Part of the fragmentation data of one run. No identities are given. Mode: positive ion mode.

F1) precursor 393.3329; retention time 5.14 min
57.0710 | 1
59.0633 | 3
71.0845 | 1
71.0941 | 1
72.0894 | 1
109.1004 | 2
113.1291 | 1
114.1420 | 1
127.0864 | 1
149.0225 | 44
150.0265 | 44
151.0279 | 30
167.0342 | 7
168.0356 | 7
169.0417 | 2
233.2298 | 3
261.1489 | 1
263.1519 | 1
280.1649 | 10
281.1749 | 6
351.2600 | 3
375.1782 | 3
375.3690 | 1
393.3334 | 100

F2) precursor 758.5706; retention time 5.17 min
184.0730 | 17
429.3768 | 1
514.4553 | 1
515.4618 | 3
638.4506 | 1
639.4515 | 8
697.5227 | 4
698.5265 | 46
706.5013 | 1
758.5644 | 100

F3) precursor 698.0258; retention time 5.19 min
86.0984 | 1
146.9814 | 3
474.4702 | 1
475.4694 | 1
493.4825 | 2
514.4586 | 47
515.4617 | 51
638.4520 | 63
639.4539 | 100
640.4628 | 1
696.2825 | 2
698.0246 | 10

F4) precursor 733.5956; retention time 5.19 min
184.0732 | 30
657.5302 | 2
675.5434 | 100
733.5854 | 25

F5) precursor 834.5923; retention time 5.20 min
184.0723 | 5
224.2398 | 1
236.2351 | 4
252.2637 | 1
254.2474 | 2
264.2654 | 3
474.4643 | 6
492.4769 | 27
510.4808 | 3
638.4547 | 1
649.5165 | 3
650.5253 | 1
651.5026 | 2
651.5481 | 2
654.5162 | 2
697.5315 | 1
715.4409 | 2
772.4333 | 1
772.4485 | 1
774.4547 | 1
774.5087 | 12
775.4676 | 2
775.5025 | 3
776.4871 | 3
803.4844 | 2
816.5163 | 2
816.5820 | 42
834.5880 | 100

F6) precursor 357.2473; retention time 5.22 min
59.0653 | 5
86.0970 | 3
88.1130 | 3
104.1035 | 1
118.9184 | 4
162.9453 | 29
222.0243 | 15
227.1295 | 4
234.9019 | 3
236.2380 | 12
256.2621 | 1
264.2765 | 2
297.0290 | 6
339.2202 | 3
340.3639 | 14
348.2434 | 70
357.2501 | 100

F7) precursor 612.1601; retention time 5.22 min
191.0025 | 3
207.0315 | 15
223.0626 | 24
225.0417 | 1
265.0151 | 5
266.9974 | 10
281.0504 | 99
297.0828 | 65
299.0638 | 16
355.0690 | 100
355.1078 | 2
371.1015 | 15
373.0799 | 7
487.0435 | 16
553.3455 | 2
595.1448 | 29
612.1652 | 67

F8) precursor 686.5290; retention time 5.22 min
184.0738 | 32
474.4630 | 2
514.4591 | 19
515.4648 | 3
638.4495 | 32
639.4526 | 3
639.4868 | 1
657.5149 | 2
675.5450 | 100
676.5432 | 12
686.5351 | 22

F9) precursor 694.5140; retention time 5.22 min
74.0992 | 1
219.1750 | 1
252.2299 | 1
280.2573 | 1
418.1959 | 1
448.7806 | 1
474.4678 | 7
492.4784 | 6
493.4779 | 1
579.5330 | 21
621.3480 | 1
624.4048 | 1
654.4122 | 2
664.9758 | 4
665.0078 | 1
665.4765 | 1
677.5538 | 1
692.2839 | 1
694.5164 | 100

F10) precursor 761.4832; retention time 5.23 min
125.0047 | 4
184.0732 | 100
185.0797 | 23
219.1741 | 49
237.9978 | 9
576.5186 | 5
602.5119 | 30
602.5435 | 13
632.3184 | 15
632.3440 | 19
638.4727 | 12
639.4574 | 25
676.5494 | 5
688.3851 | 10
688.4166 | 8
697.5259 | 59
698.5272 | 68
699.5245 | 10
730.5270 | 5
731.4982 | 16
743.5366 | 44
744.4695 | 44

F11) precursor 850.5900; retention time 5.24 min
184.0725 | 14
667.5265 | 4
698.5160 | 1
791.5231 | 6
819.5101 | 1
832.5834 | 73
850.5906 | 100

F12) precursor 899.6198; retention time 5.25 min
100.1137 | 6
165.0955 | 1
304.0292 | 1
621.3000 | 2
638.4514 | 4
640.4572 | 1
692.4011 | 5
694.5294 | 1
697.5300 | 24
698.5327 | 3
699.5049 | 1
795.4718 | 5
795.5065 | 14
839.4663 | 4
841.5818 | 1
869.4759 | 1
899.6215 | 100

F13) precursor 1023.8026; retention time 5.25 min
86.0963 | 4
184.0752 | 10
633.5180 | 14
638.4317 | 8
638.4531 | 17
675.5387 | 100
697.5250 | 80
697.5514 | 9
698.5206 | 32
699.5319 | 6
713.4990 | 6
719.4882 | 4
1023.8018 | 82

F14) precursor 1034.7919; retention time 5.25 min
514.4578 | 9
638.4482 | 23
643.3188 | 8
643.3380 | 4
644.3196 | 13
697.4699 | 3
697.5215 | 99
698.5307 | 18
699.5432 | 2
1034.7937 | 100

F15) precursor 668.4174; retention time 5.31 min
159.0801 | 10
163.1120 | 2
175.0147 | 2
215.1422 | 6
231.0769 | 6
251.1084 | 2
253.1239 | 7
271.2044 | 1
287.1409 | 1
309.1863 | 3
365.2446 | 1
483.1957 | 2
533.4274 | 2
539.2546 | 16
595.3179 | 79
615.4918 | 1
623.3497 | 6
627.3503 | 7
633.5038 | 2
651.3812 | 100
668.4080 | 35

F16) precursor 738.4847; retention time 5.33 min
86.0993 | 1
88.1135 | 7
118.1225 | 3
184.0738 | 15
185.0759 | 2
281.2503 | 1
539.2562 | 1
545.4905 | 1
555.4476 | 1
597.4814 | 1
621.3444 | 3
623.5253 | 1
664.4714 | 1
678.4437 | 1
679.4318 | 1
679.5129 | 1
680.5128 | 3
685.2833 | 1
703.5053 | 2
703.5300 | 1
721.4274 | 2
721.5206 | 6
723.5309 | 1
724.5457 | 1
736.2141 | 1
738.4879 | 100

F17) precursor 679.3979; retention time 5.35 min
59.0628 | 8
124.9991 | 2
184.0735 | 100
185.0765 | 21
621.3324 | 3
621.3514 | 5

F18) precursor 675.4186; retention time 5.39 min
124.9996 | 2
184.0736 | 100
657.5304 | 3
675.4192 | 51

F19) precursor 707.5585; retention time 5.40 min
184.0700 | 1
261.1118 | 1
494.4919 | 2
518.4981 | 2
524.4999 | 16
646.3998 | 1
648.4928 | 32
677.9924 | 2
707.5652 | 100

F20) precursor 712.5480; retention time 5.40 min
59.0648 | 4
184.0729 | 30
500.4733 | 3
518.5022 | 3
529.4784 | 1
540.4760 | 17
541.4807 | 4
571.4667 | 2
653.4482 | 3
664.4682 | 31
665.4741 | 3
683.5568 | 1
700.5015 | 2
701.4739 | 1
701.5552 | 100
702.5579 | 13
710.2504 | 1

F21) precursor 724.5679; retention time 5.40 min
146.9807 | 2
501.4863 | 2
519.4980 | 2
540.4738 | 12
541.4794 | 61
664.4700 | 13
665.4703 | 100
722.2263 | 2

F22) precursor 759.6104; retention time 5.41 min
124.9975 | 1
184.0719 | 56
185.0779 | 5
640.4513 | 1
699.5254 | 2
701.5567 | 100
701.6113 | 1
724.5590 | 2
741.5756 | 2
757.1530 | 2

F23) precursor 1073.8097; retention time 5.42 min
540.4642 | 4
664.4699 | 18
723.5387 | 100
724.5398 | 13
1013.6014 | 2
1073.8115 | 61

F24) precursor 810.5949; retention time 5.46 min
184.0734 | 18
339.2900 | 1
625.5181 | 17
651.5370 | 1
664.4839 | 1
666.4706 | 1
723.5431 | 3
724.5582 | 1
725.5517 | 3
750.4615 | 1
751.5245 | 1
792.5865 | 46
810.5966 | 100

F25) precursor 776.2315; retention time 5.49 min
146.9845 | 1
147.0658 | 1
149.0435 | 1
167.0550 | 1
184.0719 | 4
185.0773 | 1
207.0328 | 1
221.0819 | 1
223.0612 | 4
266.9959 | 4
281.0506 | 13
297.0824 | 4
326.9610 | 1
341.0162 | 12
355.0682 | 32
371.1000 | 32
389.1109 | 2
415.0402 | 2
429.0872 | 15
445.1191 | 18
503.1041 | 10
519.1394 | 5
571.4644 | 1
591.3591 | 1
593.4523 | 8
616.1914 | 1
617.1753 | 1
702.5495 | 1
717.4384 | 6
723.5268 | 1
723.5488 | 1
724.5268 | 1
725.1613 | 1
741.1875 | 13
773.7600 | 1
776.2252 | 100

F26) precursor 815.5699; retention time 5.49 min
184.0743 | 6
219.1728 | 20
233.1899 | 6
362.1744 | 1
425.4037 | 1
430.3772 | 1
599.4877 | 1
599.5066 | 3
625.5254 | 1
626.5170 | 4
630.5392 | 1
696.4127 | 1
699.5197 | 1
723.5341 | 1
728.5236 | 1
728.5901 | 1
742.4218 | 3
755.4987 | 1
756.4471 | 3
756.4824 | 1
797.5513 | 2
798.5040 | 3
798.5237 | 1
798.5499 | 1
798.5938 | 1
804.5442 | 2
810.5300 | 1
815.5589 | 100

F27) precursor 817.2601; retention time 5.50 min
59.0646 | 8
179.1062 | 9
184.0738 | 3
189.1627 | 1
219.1720 | 18
318.1842 | 2
346.1823 | 1
413.2579 | 1
424.2165 | 3
424.2299 | 1
470.2250 | 4
526.2836 | 1
564.3337 | 3
582.3401 | 2
632.3276 | 2
632.3514 | 1
688.3795 | 2
688.3954 | 4
697.5455 | 1
723.5317 | 3
744.4469 | 3
749.5399 | 1
754.4962 | 3
757.4532 | 1
759.5678 | 1
768.4979 | 1
782.4645 | 1
782.5023 | 3
799.5553 | 3
800.5155 | 21
817.2559 | 100

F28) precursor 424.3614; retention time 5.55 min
89.0604 | 11
133.0830 | 16
151.0985 | 5
177.1106 | 5
239.1478 | 100
364.2429 | 4
364.2573 | 22
364.7594 | 4
389.3717 | 5
407.3336 | 54
407.3904 | 14
424.3672 | 64

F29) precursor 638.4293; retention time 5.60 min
88.1132 | 19
215.1414 | 1
223.0522 | 3
271.2044 | 1
279.1114 | 1
397.0525 | 1
453.1088 | 1
453.1189 | 2
453.1279 | 1
509.1853 | 15
565.2479 | 11
621.3064 | 62
638.4290 | 100

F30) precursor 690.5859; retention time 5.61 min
86.0972 | 1
125.0002 | 3
184.0736 | 100
185.0768 | 22
672.5511 | 4
688.3575 | 1

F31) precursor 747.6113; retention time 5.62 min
124.9991 | 2
184.0731 | 81
689.5596 | 100
711.5468 | 3
729.5944 | 7

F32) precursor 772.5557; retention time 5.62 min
184.0733 | 12
528.4924 | 1
589.4952 | 1
653.4637 | 2
669.4272 | 1
711.5618 | 1
712.5439 | 11
712.5843 | 1
772.5485 | 100

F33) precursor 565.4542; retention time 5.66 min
59.0631 | 19
88.1174 | 1
165.0889 | 2
177.0897 | 1
191.1391 | 1
203.1412 | 1
219.1364 | 1
233.1536 | 2
261.1891 | 1
291.2240 | 1
383.3862 | 1
393.2611 | 1
429.3735 | 23
446.3734 | 1
478.2671 | 1
483.3466 | 1
487.4139 | 1
487.4473 | 1
489.3913 | 56
505.4235 | 2
505.4438 | 2
547.4384 | 2
548.3314 | 2
548.3644 | 1
548.3951 | 2
550.4125 | 4
565.4567 | 100

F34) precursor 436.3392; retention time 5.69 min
57.0732 | 6
71.0918 | 6
127.1478 | 2
149.0233 | 75
167.0370 | 14
261.1440 | 9
261.1777 | 12
337.1873 | 14
391.2784 | 34
391.2924 | 41
419.3092 | 18
419.3242 | 18
419.3723 | 27
436.3360 | 100

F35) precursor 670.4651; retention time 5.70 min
105.0709 | 11
129.0549 | 1
413.3266 | 6
533.3802 | 7
547.3618 | 3
635.4301 | 2
653.4391 | 100
670.4626 | 60

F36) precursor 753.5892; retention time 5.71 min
146.9817 | 11
184.0728 | 14
547.4698 | 4
548.4736 | 23
569.4507 | 13
570.4570 | 79
693.4478 | 10
694.4478 | 100
730.5303 | 5
751.1086 | 4

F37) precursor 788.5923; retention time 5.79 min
184.0738 | 16
577.5192 | 1
603.5343 | 2
647.5051 | 2
730.5363 | 100
788.5905 | 64

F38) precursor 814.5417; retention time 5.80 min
184.0729 | 15
631.4697 | 1
673.5125 | 1
755.4678 | 1
756.5516 | 100
796.6053 | 1
802.5255 | 1

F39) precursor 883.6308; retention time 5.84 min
100.1122 | 4
184.0708 | 3
502.5009 | 2
520.5034 | 3
521.5201 | 2
522.5197 | 2
603.5323 | 8
603.5618 | 1
604.5375 | 61
605.5414 | 50
606.5449 | 100
666.4683 | 2
666.5044 | 1
720.4280 | 1
725.5611 | 2
756.5563 | 1
780.5577 | 5
781.5483 | 3
782.5800 | 3
783.5724 | 2
784.5593 | 3
823.4720 | 1
823.5266 | 8
825.5752 | 2
825.5876 | 1
830.5813 | 2
848.5632 | 1
848.6011 | 2
848.6273 | 3
848.6562 | 1
852.5065 | 1
865.6212 | 3
866.5772 | 35
866.6341 | 5

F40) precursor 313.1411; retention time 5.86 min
91.0564 | 80
121.0309 | 8
142.1238 | 1
149.0219 | 100
158.0796 | 5
170.0841 | 2
205.0854 | 34
211.0738 | 1
212.1250 | 4
239.0675 | 2
271.9318 | 3

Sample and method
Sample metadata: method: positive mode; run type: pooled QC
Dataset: Metabolomics Workbench ST000673 - GNPS - Lipidomics in (SIDS) Sudden Infant Death Syndrome
Tags: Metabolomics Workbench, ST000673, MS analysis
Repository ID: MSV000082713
